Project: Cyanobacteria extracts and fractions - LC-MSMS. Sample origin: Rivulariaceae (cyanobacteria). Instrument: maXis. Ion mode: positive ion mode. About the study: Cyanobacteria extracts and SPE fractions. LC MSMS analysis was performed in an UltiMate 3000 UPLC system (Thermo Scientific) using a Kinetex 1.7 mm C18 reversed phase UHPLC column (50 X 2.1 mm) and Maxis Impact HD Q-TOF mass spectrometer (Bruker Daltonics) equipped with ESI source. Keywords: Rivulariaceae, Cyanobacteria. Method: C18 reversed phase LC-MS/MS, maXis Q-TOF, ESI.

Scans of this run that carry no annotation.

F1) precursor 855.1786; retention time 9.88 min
223.046: 0.05; 284.997: 0.04; 299.050: 0.08; 300.047: 0.04; 301.046: 0.05; 355.061: 0.19
356.064: 0.15; 357.058: 0.13; 359.017: 0.07; 361.018: 0.04; 371.092: 0.04; 373.081: 0.04
430.085: 0.04; 431.079: 0.04; 520.098: 0.04; 521.098: 0.07; 595.116: 0.03; 855.177: 1.00

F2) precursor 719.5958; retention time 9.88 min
84.010: 0.14; 129.038: 0.35; 130.022: 1.00; 147.050: 0.58; 237.062: 0.25; 284.994: 0.11
291.254: 0.55; 292.259: 0.13; 299.050: 0.16; 308.281: 0.23; 326.292: 0.17; 355.060: 0.25
356.061: 0.13; 359.019: 0.19; 420.307: 0.21; 437.331: 0.59; 438.332: 0.17; 455.344: 0.31

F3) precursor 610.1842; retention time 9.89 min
73.010: 0.09; 149.019: 0.17; 167.032: 0.16; 221.066: 0.21; 239.078: 0.38; 240.080: 0.08
266.985: 0.15; 281.038: 0.15; 284.996: 0.37; 285.997: 0.09; 299.049: 0.39; 300.050: 0.10
355.061: 1.00; 356.061: 0.35; 357.059: 0.19; 400.978: 0.10; 415.030: 0.10; 418.989: 0.14

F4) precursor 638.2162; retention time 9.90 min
225.033: 0.25; 237.059: 0.22; 239.080: 0.41; 284.995: 0.34; 299.048: 0.24; 340.284: 0.27
355.061: 1.00; 356.058: 0.36; 358.277: 0.28; 379.187: 0.41; 395.175: 0.83; 397.171: 0.28
400.990: 0.23; 635.148: 0.92; 636.122: 0.44

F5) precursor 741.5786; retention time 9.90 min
73.010: 0.03; 147.041: 0.03; 149.019: 0.05; 167.032: 0.09; 169.036: 0.04; 221.066: 0.04
239.078: 0.06; 299.049: 0.08; 344.970: 0.03; 359.022: 0.04; 459.317: 0.13; 460.316: 0.04
460.942: 0.06; 474.996: 0.03; 478.960: 0.04; 724.553: 0.04; 725.551: 0.04; 741.578: 1.00

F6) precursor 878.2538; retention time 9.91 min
147.042: 0.15; 149.019: 0.32; 167.032: 0.29; 221.067: 0.16; 225.026: 0.12; 239.079: 0.33
355.063: 0.11; 541.117: 0.16; 594.936: 0.41; 595.935: 0.23; 596.935: 0.17; 608.990: 0.12
668.958: 0.14; 683.009: 0.18; 684.009: 0.12; 811.467: 1.00; 812.468: 0.45; 813.470: 0.15

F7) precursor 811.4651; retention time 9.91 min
221.068: 0.01; 239.079: 0.01; 270.972: 0.01; 299.050: 0.01; 329.018: 0.01; 355.058: 0.01
418.986: 0.01; 555.218: 0.08; 556.229: 0.02; 583.253: 0.12; 584.258: 0.03; 585.258: 0.01
589.474: 0.03; 590.481: 0.01; 644.428: 0.01; 808.209: 0.01; 809.209: 0.01; 811.466: 1.00

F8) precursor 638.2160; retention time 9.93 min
73.009: 0.14; 225.026: 0.11; 239.080: 0.42; 284.995: 0.22; 287.004: 0.11; 300.045: 0.12
355.061: 1.00; 356.059: 0.18; 395.173: 0.49; 396.179: 0.15; 418.987: 0.13; 551.268: 0.11
552.277: 0.20; 635.112: 0.10; 635.141: 0.13; 635.426: 0.11; 636.133: 0.19; 638.210: 0.36

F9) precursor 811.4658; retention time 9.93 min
167.032: 0.01; 225.028: 0.01; 239.081: 0.01; 270.972: 0.01; 299.051: 0.01; 329.018: 0.01
355.062: 0.01; 555.218: 0.09; 556.222: 0.02; 557.223: 0.01; 583.252: 0.12; 584.257: 0.03
585.251: 0.01; 589.481: 0.04; 590.487: 0.01; 808.208: 0.01; 809.202: 0.02; 811.465: 1.00

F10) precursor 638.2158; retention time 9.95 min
149.019: 0.16; 167.032: 0.14; 221.063: 0.23; 239.080: 0.37; 266.985: 0.24; 284.992: 0.15
299.041: 0.21; 344.973: 0.12; 355.061: 1.00; 356.060: 0.39; 357.059: 0.20; 395.173: 0.62
418.993: 0.13; 635.104: 0.23; 635.153: 0.30; 636.143: 0.48; 636.424: 0.16; 638.217: 0.34

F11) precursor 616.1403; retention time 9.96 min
149.019: 0.15; 167.033: 0.15; 239.077: 0.25; 240.079: 0.19; 241.076: 0.20; 284.996: 0.16
285.996: 0.16; 286.994: 0.29; 299.050: 0.13; 300.050: 0.19; 301.048: 0.24; 302.047: 0.14
355.060: 0.21; 356.061: 0.37; 357.058: 0.71; 358.059: 0.63; 359.056: 0.23; 616.140: 1.00

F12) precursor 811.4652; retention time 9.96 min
225.026: 0.01; 230.977: 0.01; 239.079: 0.01; 270.969: 0.01; 299.046: 0.01; 301.201: 0.01
329.019: 0.02; 355.059: 0.02; 555.220: 0.09; 556.220: 0.01; 583.252: 0.09; 584.260: 0.03
589.477: 0.06; 590.485: 0.01; 808.212: 0.01; 808.575: 0.01; 809.211: 0.02; 811.465: 1.00

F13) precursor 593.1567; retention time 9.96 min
73.010: 0.23; 149.019: 0.13; 167.032: 0.27; 221.066: 0.16; 239.078: 0.38; 266.984: 0.25
281.038: 0.22; 284.997: 0.71; 285.996: 0.24; 286.996: 0.19; 299.048: 0.41; 300.051: 0.15
301.045: 0.10; 310.298: 0.11; 355.060: 1.00; 356.060: 0.28; 357.058: 0.24; 418.988: 0.26

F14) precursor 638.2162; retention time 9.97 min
167.030: 0.21; 221.068: 0.17; 239.078: 0.14; 240.085: 0.24; 284.994: 0.17; 285.995: 0.18
299.047: 0.25; 340.280: 0.20; 355.059: 1.00; 356.060: 0.44; 357.065: 0.18; 395.176: 0.45
396.175: 0.20; 635.111: 0.24; 635.148: 0.48; 635.421: 0.20; 636.151: 0.27; 638.220: 0.35

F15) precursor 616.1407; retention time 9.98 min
73.011: 0.16; 149.020: 0.19; 167.032: 0.16; 239.078: 0.29; 240.080: 0.22; 241.075: 0.29
284.995: 0.17; 285.997: 0.24; 286.994: 0.38; 299.049: 0.22; 300.050: 0.20; 301.047: 0.35
355.060: 0.24; 356.061: 0.51; 357.058: 1.00; 358.059: 0.71; 359.057: 0.28; 616.140: 0.74

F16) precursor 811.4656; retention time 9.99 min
147.039: 0.01; 167.031: 0.01; 225.025: 0.01; 270.974: 0.02; 273.166: 0.01; 301.196: 0.01
329.017: 0.01; 355.058: 0.01; 555.219: 0.08; 556.228: 0.01; 557.224: 0.01; 583.251: 0.13
584.254: 0.03; 585.264: 0.01; 589.477: 0.05; 590.479: 0.01; 644.423: 0.01; 811.466: 1.00

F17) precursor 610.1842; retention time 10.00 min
73.010: 0.10; 149.019: 0.17; 167.032: 0.16; 221.066: 0.22; 239.078: 0.41; 240.080: 0.10
266.985: 0.16; 281.037: 0.14; 284.996: 0.37; 285.997: 0.09; 299.049: 0.39; 300.050: 0.10
355.060: 1.00; 356.061: 0.32; 357.059: 0.18; 400.978: 0.11; 415.030: 0.09; 418.990: 0.14

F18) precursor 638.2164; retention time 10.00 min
167.034: 0.15; 237.064: 0.44; 287.186: 0.17; 340.278: 0.31; 355.055: 0.22; 356.063: 0.29
357.056: 0.21; 373.089: 0.16; 377.164: 0.16; 395.172: 1.00; 396.178: 0.28; 550.264: 0.25
552.270: 0.22; 565.280: 0.20; 635.150: 0.45; 636.124: 0.29; 636.433: 0.32

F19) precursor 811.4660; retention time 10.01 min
270.971: 0.02; 273.166: 0.01; 301.200: 0.01; 329.015: 0.01; 351.241: 0.01; 355.060: 0.01
555.221: 0.09; 556.220: 0.02; 557.220: 0.01; 577.262: 0.01; 583.252: 0.13; 584.254: 0.04
589.482: 0.06; 590.473: 0.01; 644.429: 0.01; 674.442: 0.01; 809.457: 0.01; 811.466: 1.00

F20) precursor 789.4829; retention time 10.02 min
223.047: 0.05; 237.062: 0.14; 248.988: 0.04; 281.037: 0.05; 299.050: 0.10; 325.226: 0.11
353.256: 0.07; 355.060: 0.22; 356.061: 0.07; 359.021: 0.09; 371.093: 0.07; 429.082: 0.06
551.247: 0.07; 563.463: 1.00; 564.468: 0.34; 565.474: 0.07; 579.280: 0.06; 789.484: 0.20

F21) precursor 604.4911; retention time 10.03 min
167.034: 0.01; 221.070: 0.01; 239.077: 0.02; 281.031: 0.01; 284.999: 0.02; 299.050: 0.04
346.217: 0.01; 355.061: 0.02; 362.258: 0.12; 363.263: 0.02; 364.265: 0.01; 400.982: 0.01
418.996: 0.01; 601.529: 0.01; 604.492: 1.00

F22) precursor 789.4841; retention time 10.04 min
223.046: 0.05; 237.061: 0.15; 281.035: 0.05; 284.997: 0.05; 299.050: 0.09; 325.225: 0.12
353.255: 0.06; 355.061: 0.19; 356.060: 0.07; 359.020: 0.09; 371.094: 0.06; 429.082: 0.05
563.464: 1.00; 564.466: 0.49; 565.466: 0.06; 579.278: 0.06; 735.199: 0.07; 789.482: 0.23

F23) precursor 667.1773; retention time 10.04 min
149.020: 0.20; 167.032: 0.18; 221.065: 0.14; 225.024: 0.24; 239.078: 0.25; 284.998: 0.15
299.050: 0.16; 341.007: 0.34; 342.009: 0.11; 355.060: 0.34; 356.060: 0.10; 357.057: 0.09
359.019: 1.00; 360.019: 0.34; 361.017: 0.19; 429.084: 0.29; 430.084: 0.12; 664.455: 0.16

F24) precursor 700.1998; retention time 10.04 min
167.031: 0.17; 221.066: 0.18; 225.025: 0.20; 237.062: 0.77; 239.075: 0.34; 281.038: 0.18
284.998: 0.24; 299.049: 0.37; 341.006: 0.30; 355.059: 1.00; 356.060: 0.33; 357.060: 0.16
359.018: 0.87; 360.020: 0.40; 361.016: 0.24; 429.083: 0.89; 430.083: 0.53; 431.081: 0.22

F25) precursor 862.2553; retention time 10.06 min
223.045: 0.14; 225.024: 0.11; 237.062: 0.33; 239.079: 0.12; 299.048: 0.30; 355.059: 1.00
356.060: 0.51; 357.056: 0.13; 359.019: 0.37; 360.018: 0.10; 371.092: 0.50; 372.093: 0.13
429.083: 0.29; 430.083: 0.11; 445.115: 0.20; 589.479: 0.37; 815.505: 0.21; 862.253: 0.14

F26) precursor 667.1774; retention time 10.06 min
73.011: 0.11; 147.040: 0.11; 149.019: 0.22; 167.033: 0.22; 221.067: 0.12; 225.025: 0.25
239.078: 0.24; 284.995: 0.23; 299.049: 0.22; 341.008: 0.34; 342.007: 0.14; 355.061: 0.30
359.019: 1.00; 360.020: 0.41; 361.018: 0.22; 429.082: 0.26; 430.080: 0.13; 664.459: 0.17

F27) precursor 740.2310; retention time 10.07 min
149.019: 0.09; 163.038: 0.14; 167.032: 0.08; 181.049: 0.21; 221.066: 0.06; 225.024: 0.11
237.061: 1.00; 238.062: 0.31; 239.064: 0.13; 281.036: 0.09; 299.049: 0.24; 300.048: 0.10
311.085: 0.10; 355.061: 0.09; 356.057: 0.08; 359.019: 0.07; 737.198: 0.39; 738.202: 0.19

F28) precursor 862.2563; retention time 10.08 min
223.045: 0.15; 237.063: 0.39; 238.064: 0.07; 281.038: 0.10; 284.996: 0.13; 299.050: 0.33
300.049: 0.09; 341.008: 0.08; 355.060: 1.00; 356.061: 0.32; 357.059: 0.15; 359.020: 0.29
360.019: 0.09; 371.093: 0.39; 372.093: 0.12; 429.083: 0.25; 430.083: 0.07; 445.115: 0.12

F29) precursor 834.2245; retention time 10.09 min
223.046: 0.34; 225.026: 0.10; 281.037: 0.14; 284.996: 0.16; 297.070: 0.12; 299.049: 0.41
300.051: 0.12; 341.008: 0.08; 355.060: 1.00; 356.061: 0.35; 357.059: 0.20; 359.020: 0.22
360.020: 0.08; 371.092: 0.42; 372.093: 0.16; 429.082: 0.20; 430.083: 0.09; 445.114: 0.09

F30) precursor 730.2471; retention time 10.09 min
163.037: 0.02; 223.045: 0.02; 237.063: 1.00; 238.063: 0.21; 239.061: 0.14; 311.087: 0.07
685.441: 0.11; 686.440: 0.29; 687.446: 0.11
